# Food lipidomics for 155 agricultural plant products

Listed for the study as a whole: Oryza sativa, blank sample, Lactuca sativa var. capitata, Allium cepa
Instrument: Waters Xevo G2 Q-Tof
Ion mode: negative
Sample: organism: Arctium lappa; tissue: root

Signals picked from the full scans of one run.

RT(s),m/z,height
631,124.053,1.7e2
631,789.379,1.5e2
632,106.042,4.3e2
632,100.930,2.9e2
632,158.977,2.2e2
632,144.881,3.6e2
632,729.411,1.9e2
632,699.495,1.8e2
632,201.956,2.6e2
632,734.466,1.8e2
633,697.472,4.3e2
633,146.964,2.6e2
633,485.284,1.9e2
633,696.462,5.1e2
633,123.053,2.2e2
633,734.451,2.0e2
633,120.055,1.8e2
633,127.053,1.4e2
634,937.518,1.6e2
634,197.803,3.5e2
634,320.719,2.5e2
634,100.933,3.2e2
634,694.439,3.1e2
635,187.939,3.0e2
635,322.720,2.6e2
635,195.814,2.3e2
636,669.455,4.2e2
636,123.056,1.9e2
637,691.426,3.3e2
637,758.449,3.2e2
637,123.058,1.9e2
637,226.898,1.4e2
638,162.841,1.5e2
638,699.493,4.5e2
638,320.717,3.0e2
638,158.977,2.1e2
638,137.012,2.2e2
638,106.040,2.0e2
639,696.473,3.9e2
639,197.810,2.1e2
